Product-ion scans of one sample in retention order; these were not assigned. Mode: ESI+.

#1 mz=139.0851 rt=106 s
peakList:
  92.0514: 15
  95.0818: 11
  107.0590: 12
  108.0654: 12
  111.0522: 10
  121.0722: 39
  129.9777: 7
  139.0833: 100

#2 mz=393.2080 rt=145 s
peakList:
  98.0942: 8
  110.0721: 13
  121.0257: 7
  136.9894: 5
  140.9881: 8
  163.0801: 6
  166.0950: 8
  193.8124: 5
  198.9785: 9
  211.1404: 9
  215.0672: 7
  218.0264: 7
  226.1628: 7
  285.8614: 7
  288.9772: 7
  291.0030: 7
  303.1349: 6
  309.0572: 7
  315.0666: 7
  316.9247: 7
  329.0849: 15
  352.0945: 10
  356.1865: 6
  358.0684: 5
  363.8159: 7
  367.4336: 10
  371.9464: 5
  393.2084: 100

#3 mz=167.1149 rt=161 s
peakList:
  84.9591: 100
  102.9674: 9
  124.0719: 12
  125.9849: 12
  127.0445: 12
  134.0494: 12
  139.1235: 21
  143.9948: 8
  145.0531: 5
  156.0663: 11
  162.0038: 15
  167.1145: 13

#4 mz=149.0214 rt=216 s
peakList:
  88.9500: 6
  93.0330: 5
  97.9853: 5
  118.0299: 7
  118.0627: 11
  119.0588: 6
  121.0366: 11
  122.0415: 7
  149.0197: 100

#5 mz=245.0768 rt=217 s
peakList:
  98.0581: 6
  100.0806: 6
  120.0803: 8
  131.0489: 4
  149.0242: 6
  154.0607: 5
  178.0461: 4
  191.0148: 4
  196.9572: 6
  205.0430: 6
  205.0707: 7
  217.1268: 3
  224.0511: 7
  235.0152: 5
  238.9249: 3
  239.9903: 4
  245.0771: 100

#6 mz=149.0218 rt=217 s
peakList:
  81.0955: 4
  90.1025: 6
  90.8997: 3
  107.9876: 3
  121.0278: 14
  124.9579: 4
  128.0191: 5
  132.0055: 3
  149.0202: 100

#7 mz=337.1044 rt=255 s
peakList:
  102.9673: 6
  154.0665: 9
  167.1121: 5
  181.0082: 5
  196.9794: 7
  197.1287: 9
  198.0143: 10
  223.1339: 7
  224.9971: 7
  280.1250: 8
  285.1142: 6
  287.9587: 5
  289.1017: 5
  290.0732: 8
  303.1284: 5
  306.1513: 7
  311.0645: 4
  313.0104: 5
  313.1075: 7
  315.0633: 11
  331.0813: 3
  331.1157: 20
  337.1044: 100

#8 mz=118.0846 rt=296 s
peakList:
  76.9279: 8
  94.9419: 14
  100.0737: 9
  102.9450: 4
  106.0344: 9
  118.0839: 100

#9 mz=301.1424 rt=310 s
peakList:
  80.9464: 5
  81.0342: 7
  125.1432: 5
  177.0164: 4
  180.0142: 5
  190.0099: 8
  197.1292: 5
  205.9585: 3
  216.0259: 7
  219.0013: 5
  228.9126: 6
  233.9014: 13
  234.9439: 7
  235.8969: 10
  241.9438: 5
  245.0821: 13
  246.0794: 9
  248.8746: 9
  248.9324: 5
  253.8960: 6
  261.0748: 7
  267.8654: 6
  275.0817: 8
  277.8851: 6
  283.0539: 3
  288.8755: 5
  299.3328: 5
  301.1458: 100

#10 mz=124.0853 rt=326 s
peakList:
  106.0732: 16
  112.0355: 9
  124.0853: 100

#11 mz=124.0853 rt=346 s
peakList:
  81.0560: 10
  106.0697: 20
  115.9619: 15
  124.0841: 100

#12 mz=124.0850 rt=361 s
peakList:
  79.0534: 9
  116.9698: 5
  124.0842: 100

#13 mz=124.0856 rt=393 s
peakList:
  101.9447: 6
  106.0726: 10
  115.9506: 5
  124.0843: 100

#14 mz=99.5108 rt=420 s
peakList:
  83.9932: 12
  87.0078: 12
  88.0038: 31
  97.0082: 100
  98.0055: 19

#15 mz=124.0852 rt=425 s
peakList:
  74.9393: 3
  83.0599: 13
  105.0683: 5
  106.0685: 7
  115.9670: 7
  124.0861: 100

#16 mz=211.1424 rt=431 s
peakList:
  74.9356: 5
  86.0952: 13
  97.9829: 6
  139.1296: 9
  140.0529: 11
  154.0661: 8
  183.1408: 5
  211.1404: 100

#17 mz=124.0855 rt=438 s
peakList:
  83.0570: 5
  102.9536: 6
  106.0729: 17
  115.9589: 7
  116.9684: 12
  124.0847: 100

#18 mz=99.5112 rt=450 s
peakList:
  78.9965: 9
  88.0011: 17
  92.9484: 10
  97.0087: 100
  98.0054: 8

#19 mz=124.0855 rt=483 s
peakList:
  92.9459: 4
  106.0674: 6
  112.0193: 3
  116.9719: 4
  124.0862: 100

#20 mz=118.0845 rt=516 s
peakList:
  76.9285: 16
  94.9386: 6
  118.0840: 100

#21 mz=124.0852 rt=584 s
peakList:
  83.0581: 6
  84.0626: 1
  85.0790: 2
  124.0851: 100

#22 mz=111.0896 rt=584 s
peakList:
  88.0023: 28
  97.0092: 17
  98.0058: 10
  99.0897: 5
  100.8880: 7
  106.0138: 49
  111.0900: 100

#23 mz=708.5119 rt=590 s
peakList:
  147.1150: 3
  251.0434: 8
  327.0793: 15
  328.0816: 5
  383.1396: 11
  439.2022: 22
  440.2037: 5
  495.2662: 37
  496.2645: 13
  551.3256: 8
  552.3322: 3
  607.3034: 2
  607.3950: 23
  608.3944: 8
  609.4020: 2
  663.4544: 100
  664.4552: 42
  665.4501: 8
  708.5145: 5

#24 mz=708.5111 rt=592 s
peakList:
  251.0465: 6
  307.1073: 2
  327.0785: 17
  328.0793: 3
  383.1394: 8
  384.1421: 2
  439.2024: 21
  440.2054: 5
  495.2651: 36
  496.2686: 11
  551.3300: 11
  552.3260: 3
  607.3901: 20
  608.3947: 11
  663.4545: 100
  664.4561: 41
  665.4599: 9
  708.5128: 8

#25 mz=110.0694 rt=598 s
peakList:
  87.9988: 14
  97.0063: 28
  98.0032: 11
  110.0700: 100

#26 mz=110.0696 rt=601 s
peakList:
  79.0001: 9
  83.0650: 4
  87.0030: 8
  88.0032: 43
  89.0017: 7
  97.0087: 100
  98.0060: 12
  101.9722: 3
  106.0145: 61
  107.0139: 11
  108.0674: 4
  110.0701: 28

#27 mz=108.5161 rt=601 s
peakList:
  77.9959: 7
  86.0046: 11
  87.0021: 69
  88.0024: 39
  93.8962: 12
  95.0079: 12
  96.0075: 87
  97.0084: 100
  98.0062: 10
  98.9658: 12
  105.0138: 12
  106.0133: 46

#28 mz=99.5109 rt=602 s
peakList:
  74.9326: 3
  78.9968: 3
  83.9964: 2
  87.0013: 5
  88.0036: 34
  89.0012: 9
  90.9476: 6
  92.9487: 2
  96.0039: 3
  97.0086: 100
  97.0753: 2
  98.0058: 21

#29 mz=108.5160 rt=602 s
peakList:
  77.9979: 7
  79.0506: 2
  82.0112: 2
  86.0041: 13
  87.0031: 100
  88.0035: 23
  95.0099: 11
  96.0076: 61
  97.0071: 45
  98.0104: 18
  99.9443: 4
  104.0361: 3
  105.0141: 21
  106.0130: 25
  107.0098: 6

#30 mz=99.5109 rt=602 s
peakList:
  87.0031: 8
  88.0033: 25
  88.0209: 5
  89.0024: 4
  90.9434: 2
  92.9449: 4
  96.0077: 10
  97.0082: 100
  98.0049: 17

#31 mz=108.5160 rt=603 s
peakList:
  77.9984: 5
  86.0055: 9
  87.0028: 100
  90.9460: 4
  95.0106: 5
  96.0073: 94
  96.0517: 2
  97.0080: 3
  98.0109: 3
  99.0131: 2
  104.0232: 3
  105.0136: 12
  106.0129: 3

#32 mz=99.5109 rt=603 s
peakList:
  74.9384: 8
  86.8997: 3
  87.0022: 44
  88.0006: 16
  88.0228: 6
  88.9969: 7
  90.9470: 4
  96.0096: 38
  97.0079: 100
  97.9837: 4
  98.0027: 4

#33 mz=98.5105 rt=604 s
peakList:
  76.9986: 2
  77.9957: 2
  78.9957: 2
  79.0184: 3
  86.0056: 5
  87.0026: 100
  88.0033: 9
  88.0211: 5
  90.9493: 9
  91.9638: 2
  95.0110: 5
  96.0072: 99
  97.0078: 33

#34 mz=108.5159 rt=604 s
peakList:
  77.9981: 7
  82.9948: 2
  86.0045: 7
  87.0023: 100
  95.0103: 4
  96.0077: 54
  98.0123: 4
  99.0133: 3
  99.9472: 3

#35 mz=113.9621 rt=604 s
peakList:
  90.0199: 2
  90.9457: 100
  91.0012: 4
  91.9443: 2
  93.9561: 2
  99.0069: 4
  100.0033: 6
  100.9405: 20
  108.0112: 6
  108.9556: 21
  109.0110: 2
  113.9617: 74

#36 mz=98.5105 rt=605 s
peakList:
  77.9971: 8
  86.0056: 3
  87.0017: 100
  88.0008: 3
  89.0015: 6
  90.9469: 4
  93.0325: 2
  95.0097: 3
  96.0074: 86
  97.0086: 10

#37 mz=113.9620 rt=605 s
peakList:
  74.9362: 2
  89.9494: 3
  90.9458: 100
  95.0132: 2
  99.0033: 7
  100.0050: 3
  100.9411: 25
  101.0070: 4
  108.0105: 5
  108.9558: 17
  113.9618: 88

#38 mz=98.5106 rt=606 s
peakList:
  77.9983: 3
  87.0029: 84
  96.0078: 100
  97.0081: 8

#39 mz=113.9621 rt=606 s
peakList:
  90.9462: 100
  99.0026: 6
  100.0038: 3
  100.9424: 18
  108.9350: 4
  108.9565: 40
  113.9624: 71

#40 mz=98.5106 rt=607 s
peakList:
  77.9983: 5
  82.9955: 3
  86.0040: 7
  87.0027: 83
  88.0044: 5
  88.0226: 3
  88.9511: 2
  90.9463: 4
  95.0108: 6
  96.0077: 100
  97.0075: 3

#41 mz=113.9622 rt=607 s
peakList:
  90.9465: 100
  99.0058: 4
  100.9414: 9
  108.9571: 13
  113.9615: 58

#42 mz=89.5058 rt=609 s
peakList:
  77.9976: 13
  86.0035: 4
  87.0025: 100

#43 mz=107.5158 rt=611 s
peakList:
  76.9993: 10
  86.0040: 100
  86.0602: 5
  87.0021: 90
  87.1120: 14
  88.9025: 12
  88.9315: 8
  88.9472: 8
  95.0093: 42
  96.0094: 44
  98.0155: 11
  100.9423: 8
  105.0140: 12

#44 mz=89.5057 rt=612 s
peakList:
  77.9965: 6
  86.0053: 6
  87.0027: 100

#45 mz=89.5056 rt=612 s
peakList:
  77.9975: 8
  86.0060: 5
  87.0029: 100

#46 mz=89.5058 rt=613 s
peakList:
  77.9976: 5
  86.0052: 4
  87.0026: 100

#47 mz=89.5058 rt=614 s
peakList:
  77.9972: 9
  86.0054: 4
  87.0027: 100

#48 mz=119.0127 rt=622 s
peakList:
  76.9251: 47
  89.9397: 85
  89.9595: 62
  94.9406: 42
  96.0140: 71
  96.9929: 40
  97.9521: 36
  105.0116: 49
  105.9410: 47
  113.9611: 100

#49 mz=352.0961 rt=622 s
peakList:
  121.0776: 9
  129.9655: 8
  143.1214: 8
  159.0087: 12
  159.9698: 10
  174.9630: 8
  219.0009: 9
  225.0612: 9
  226.8761: 11
  227.0165: 7
  228.0162: 8
  233.8511: 12
  245.0597: 8
  272.8303: 11
  277.8347: 8
  281.0587: 13
  295.0575: 8
  308.8417: 7
  311.8703: 8
  313.3808: 7
  315.1862: 8
  322.9280: 12
  328.0908: 14
  329.0777: 100
  330.0818: 44
  331.0936: 12
  331.1269: 9
  338.3289: 8

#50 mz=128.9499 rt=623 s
peakList:
  86.9900: 11
  88.9526: 22
  97.0022: 6
  111.9666: 13
  118.9482: 11
  118.9639: 10
  121.9521: 5
  125.9662: 14
  128.9479: 100

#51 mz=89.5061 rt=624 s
peakList:
  77.9966: 9
  86.0056: 4
  87.0030: 100

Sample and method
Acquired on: maXis 4G
This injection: run type: blank
Study: AMG Bloom Attack
Tags: bacteria, cultures, bloom
MassIVE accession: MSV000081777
